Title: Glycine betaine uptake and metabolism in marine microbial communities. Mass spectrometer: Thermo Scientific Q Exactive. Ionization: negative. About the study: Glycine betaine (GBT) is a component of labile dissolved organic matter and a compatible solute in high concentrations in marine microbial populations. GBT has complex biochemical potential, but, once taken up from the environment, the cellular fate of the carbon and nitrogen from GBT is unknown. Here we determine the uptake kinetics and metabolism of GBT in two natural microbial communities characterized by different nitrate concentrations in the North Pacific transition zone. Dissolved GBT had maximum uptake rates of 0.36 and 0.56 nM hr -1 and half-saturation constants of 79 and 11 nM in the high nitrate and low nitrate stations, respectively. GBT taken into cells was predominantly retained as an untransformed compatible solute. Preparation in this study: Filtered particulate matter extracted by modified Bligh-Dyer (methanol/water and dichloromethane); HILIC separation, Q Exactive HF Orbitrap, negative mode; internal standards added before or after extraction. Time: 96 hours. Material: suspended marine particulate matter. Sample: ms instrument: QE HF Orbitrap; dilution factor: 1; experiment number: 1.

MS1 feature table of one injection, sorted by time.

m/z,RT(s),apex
434.842,1267,1.4e5
107.024,1268,6.3e5
122.966,1268,5.6e5
60.957,1268,3.3e5
356.885,1268,3.3e5
94.004,1268,2.0e5
113.035,1268,1.9e5
92.049,1268,1.9e5
84.019,1268,1.9e5
184.967,1268,1.2e5
493.837,1268,1.1e5
398.870,1269,2.1e5
415.858,1269,1.6e5
123.901,1269,1.5e5
442.853,1269,1.2e5
112.039,1269,1.0e5
228.932,1270,5.9e5
61.998,1270,2.2e5
63.999,1270,1.5e5
140.965,1271,4.6e5
164.046,1271,2.5e5
94.029,1271,1.6e5
193.072,1271,1.5e5
210.078,1271,1.1e5
171.138,1271,9.9e4
345.888,1272,3.0e5
484.838,1272,1.7e5
156.942,1273,3.7e5
303.903,1273,3.6e5
132.983,1273,1.0e5
166.957,1274,4.6e5
268.925,1274,2.1e5
239.923,1274,2.0e5
133.059,1274,1.1e5
183.067,1274,9.5e4
144.975,1275,3.9e5
336.889,1275,3.1e5
353.877,1275,2.9e5
215.074,1275,1.3e5
80.011,1276,6.7e5
60.979,1276,2.4e5
87.019,1276,1.5e5
96.987,1276,8.6e4
492.827,1277,1.8e5
417.855,1277,9.8e4
61.027,1278,3.3e5
459.841,1278,2.1e5
534.812,1278,1.6e5
451.852,1278,1.3e5
120.971,1278,1.2e5
105.935,1278,9.2e4
250.921,1279,2.9e5
311.892,1279,1.8e5
60.980,1280,2.3e5
439.845,1280,1.5e5
178.062,1280,1.1e5
90.009,1281,4.2e5
101.060,1281,2.2e5
203.093,1281,1.2e5
185.083,1281,9.6e4
386.862,1282,2.3e5
227.916,1282,1.4e5
120.019,1282,1.2e5
112.998,1282,1.2e5
283.907,1283,1.9e5
60.967,1283,1.9e5
342.879,1283,1.3e5
199.170,1283,8.2e4
61.002,1284,4.8e5
333.880,1284,3.6e5
286.923,1284,2.0e5
512.823,1284,1.0e5
289.897,1284,8.8e4
418.866,1285,2.7e5
60.957,1285,2.2e5
394.851,1285,2.0e5
179.057,1286,1.3e5
440.859,1286,1.3e5
325.892,1286,1.1e5
431.856,1287,1.7e5
122.966,1288,5.8e5
409.867,1288,1.9e5
63.999,1288,1.7e5
395.861,1288,1.3e5
112.985,1289,1.4e5
462.849,1290,1.0e5
191.093,1292,5.0e5
173.083,1292,4.5e5
186.078,1292,4.2e5
220.084,1292,6.6e5
142.040,1292,6.3e5
230.068,1292,5.6e5
146.071,1292,5.0e5
140.034,1292,5.0e5
184.062,1292,4.7e5
215.057,1292,4.7e5
228.089,1292,4.5e5
208.072,1292,4.4e5
168.077,1292,4.3e5
229.084,1292,4.1e5
203.093,1292,3.8e5
169.061,1292,3.8e5
184.072,1292,3.8e5
249.063,1292,3.3e5
239.079,1292,3.2e5
185.056,1292,3.1e5
208.084,1292,2.8e5
222.063,1292,2.7e5
278.090,1292,2.3e5
263.079,1292,2.0e5
